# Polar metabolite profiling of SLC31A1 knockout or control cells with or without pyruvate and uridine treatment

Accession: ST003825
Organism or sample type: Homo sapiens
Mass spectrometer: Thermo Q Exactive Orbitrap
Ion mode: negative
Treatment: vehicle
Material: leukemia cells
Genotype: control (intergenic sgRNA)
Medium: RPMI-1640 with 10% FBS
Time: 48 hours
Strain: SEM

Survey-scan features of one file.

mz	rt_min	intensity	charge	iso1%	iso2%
323.043	8.07	5.0e5	1	6	-
183.007	8.07	4.9e5	-	-	-
351.094	8.07	2.7e5	-	-	-
131.024	8.07	2.3e5	-	-	-
299.022	8.07	2.3e5	-	-	-
313.019	8.07	2.3e5	-	-	-
358.040	8.07	2.1e5	-	-	-
229.035	8.07	2.0e5	-	-	-
487.094	8.07	2.0e5	-	-	-
310.998	8.07	1.8e5	-	-	-
403.061	8.07	1.8e5	-	-	-
258.985	8.07	1.2e5	-	-	-
344.030	8.07	1.1e5	-	-	-
154.015	8.09	9.0e5	-	-	-
130.023	8.09	7.5e5	-	-	-
140.983	8.09	7.3e5	-	-	-
362.041	8.09	5.7e5	-	-	-
405.067	8.09	3.3e5	-	-	-
88.988	8.09	2.4e5	-	-	-
379.069	8.09	2.0e5	-	-	-
316.037	8.09	1.9e5	-	-	-
404.044	8.09	1.9e5	-	-	-
333.083	8.09	1.5e5	-	-	-
248.078	8.09	1.5e5	-	-	-
322.084	8.09	1.4e5	-	-	-
317.052	8.09	1.4e5	1	20	-
328.992	8.09	1.4e5	-	-	-
387.057	8.09	1.3e5	-	-	-
378.998	8.09	1.2e5	-	-	-
276.045	8.09	1.1e5	-	-	-
330.048	8.09	1.1e5	-	-	-
317.033	8.11	7.4e5	-	-	-
288.041	8.11	3.9e5	-	-	-
345.028	8.11	3.1e5	1	10	-
222.992	8.11	1.8e5	-	-	-
392.037	8.11	1.6e5	-	-	-
379.033	8.11	1.5e5	-	-	-
145.024	8.12	1.4e6	-	-	-
145.034	8.12	7.7e5	-	-	-
336.058	8.12	7.2e5	-	-	-
235.046	8.12	7.2e5	-	-	-
163.018	8.12	3.4e5	-	-	-
364.041	8.12	3.1e5	-	-	-
323.080	8.12	2.1e5	1	8	-
375.999	8.12	1.6e5	1	11	-
322.048	8.12	1.6e5	-	-	-
407.063	8.12	1.4e5	-	-	-
305.033	8.12	1.3e5	-	-	-
506.981	8.12	1.3e5	1	15	-
287.054	8.12	1.1e5	-	-	-
144.966	8.14	1.2e6	-	-	-
160.025	8.14	1.1e6	-	-	-
144.997	8.14	6.2e5	-	-	-
112.988	8.14	5.6e5	-	-	-
145.026	8.14	5.1e5	-	-	-
334.059	8.14	3.5e5	-	-	-
285.025	8.14	3.2e5	1	6	-
72.993	8.14	3.1e5	-	-	-
234.062	8.14	2.6e5	-	-	-
381.049	8.14	1.9e5	-	-	-
228.000	8.14	1.8e5	-	-	-
467.084	8.14	1.6e5	-	-	-
250.065	8.14	1.4e5	-	-	-
247.994	8.14	1.3e5	-	-	-
309.083	8.14	9.8e4	-	-	-
373.079	8.17	7.3e5	1	17	-
100.040	8.17	3.7e5	-	-	-
200.998	8.17	2.8e5	-	-	-
189.041	8.17	2.7e5	-	-	-
223.046	8.17	1.8e5	-	-	-
114.020	8.17	1.7e5	-	-	-
515.089	8.17	1.3e5	1	18	-
477.069	8.17	1.2e5	-	-	-
131.024	8.17	1.2e5	-	-	-
333.027	8.17	1.2e5	-	-	-
664.120	8.17	1.1e5	1	22	-
378.050	8.17	9.8e4	-	-	-
453.090	8.17	9.6e4	-	-	-
393.048	8.17	9.4e4	-	-	-
347.003	8.17	9.4e4	-	-	-
546.959	8.17	8.9e4	-	-	-
297.023	8.17	8.9e4	-	-	-
409.043	8.17	8.8e4	-	-	-
333.064	8.17	8.7e4	-	-	-
230.987	8.17	7.8e4	-	-	-
244.046	8.17	7.2e4	-	-	-
139.985	8.19	1.4e6	-	-	-
174.013	8.19	2.4e5	-	-	-
162.041	8.19	1.9e5	-	-	-
229.036	8.19	1.9e5	-	-	-
365.073	8.19	1.5e5	-	-	-
325.042	8.19	1.4e5	-	-	-
318.065	8.19	9.8e4	-	-	-
469.084	8.19	9.2e4	-	-	-
350.056	8.19	8.7e4	-	-	-
350.042	8.19	8.6e4	-	-	-
351.056	8.19	8.4e4	-	-	-
277.037	8.19	8.1e4	-	-	-
122.025	8.22	3.4e5	-	-	-
320.063	8.22	2.5e5	-	-	-
73.029	8.22	2.0e5	-	-	-
267.072	8.22	1.8e5	-	-	-
222.992	8.22	1.8e5	-	-	-
292.068	8.22	1.7e5	-	-	-
141.980	8.22	1.7e5	-	-	-
563.950	8.22	1.2e5	1	22	-
303.050	8.22	1.1e5	-	-	-
495.080	8.22	9.5e4	-	-	-
291.009	8.22	9.4e4	-	-	-
305.052	8.24	8.0e5	-	-	-
135.034	8.24	5.9e5	-	-	-
213.982	8.24	3.9e5	-	-	-
163.031	8.24	2.7e5	-	-	-
253.057	8.24	2.6e5	-	-	-
311.052	8.24	1.9e5	-	-	-
228.000	8.24	1.8e5	-	-	-
183.030	8.24	1.6e5	-	-	-
207.051	8.24	1.4e5	-	-	-
367.089	8.24	1.3e5	-	-	-
307.031	8.24	1.2e5	-	-	-
325.067	8.24	1.0e5	-	-	-
347.002	8.24	9.0e4	-	-	-
101.004	8.24	8.8e4	-	-	-
375.076	8.24	8.7e4	-	-	-
320.965	8.24	8.6e4	-	-	-
393.068	8.24	8.5e4	-	-	-
364.098	8.24	8.2e4	-	-	-
461.075	8.24	8.0e4	-	-	-
320.033	8.24	7.9e4	-	-	-
351.038	8.26	2.8e5	-	-	-
151.004	8.27	1.3e6	-	-	-
138.986	8.27	3.1e5	-	-	-
123.009	8.27	2.5e5	-	-	-
110.025	8.27	2.5e5	-	-	-
264.073	8.27	2.0e5	-	-	-
276.988	8.27	2.0e5	-	-	-
229.987	8.27	1.8e5	-	-	-
313.023	8.27	1.8e5	-	-	-
273.073	8.27	1.8e5	-	-	-
291.053	8.27	1.8e5	-	-	-
260.993	8.27	1.3e5	-	-	-
151.994	8.27	1.1e5	-	-	-
112.999	8.27	1.0e5	-	-	-
263.089	8.27	1.0e5	-	-	-
84.009	8.27	1.0e5	-	-	-
110.991	8.27	9.5e4	-	-	-
303.975	8.27	8.2e4	-	-	-
246.059	8.27	7.7e4	-	-	-
281.471	8.27	7.6e4	-	-	-
409.079	8.27	7.5e4	-	-	-
382.064	8.27	7.4e4	-	-	-
225.041	8.27	7.2e4	-	-	-
331.029	8.29	2.4e5	1	17	-
426.937	8.29	1.2e5	-	-	-
416.948	8.29	8.9e4	-	-	-
362.994	8.29	8.9e4	-	-	-
350.977	8.29	8.4e4	-	-	-
145.009	8.29	1.6e6	-	-	-
135.035	8.29	6.3e5	-	-	-
201.041	8.29	4.7e5	-	-	-
232.055	8.29	4.0e5	1	14	-
163.032	8.29	3.4e5	-	-	-
163.019	8.29	3.0e5	-	-	-
134.989	8.29	3.0e5	-	-	-
155.035	8.29	2.2e5	-	-	-
120.999	8.29	1.6e5	-	-	-
159.030	8.29	1.5e5	-	-	-
303.466	8.29	1.3e5	-	-	-
380.091	8.29	1.2e5	-	-	-
321.028	8.29	1.1e5	-	-	-
262.057	8.29	1.0e5	-	-	-
418.996	8.29	9.0e4	-	-	-
242.176	8.29	8.1e4	-	-	-
201.052	8.32	2.5e5	-	-	-
118.030	8.32	2.3e5	-	-	-
143.035	8.32	2.2e5	-	-	-
166.999	8.32	2.2e5	-	-	-
593.101	8.32	2.2e5	-	-	-
166.015	8.32	2.0e5	-	-	-
172.025	8.32	2.0e5	-	-	-
142.015	8.32	2.0e5	-	-	-
145.027	8.32	1.8e5	-	-	-
239.004	8.32	1.4e5	-	-	-
96.009	8.32	1.3e5	-	-	-
361.041	8.32	1.0e5	-	-	-
417.067	8.32	9.3e4	-	-	-
274.000	8.32	8.1e4	-	-	-
429.090	8.32	7.8e4	-	-	-
237.062	8.34	7.7e5	-	-	-
125.024	8.34	5.1e5	-	-	-
135.025	8.34	4.9e5	-	-	-
121.029	8.34	4.6e5	-	-	-
349.040	8.34	2.1e5	-	-	-
137.025	8.34	1.9e5	-	-	-
348.057	8.34	1.4e5	-	-	-
277.145	8.34	1.2e5	-	-	-
356.056	8.34	8.0e4	-	-	-
491.104	8.34	7.6e4	-	-	-
236.049	8.34	7.1e4	-	-	-
405.086	8.36	9.3e4	-	-	-
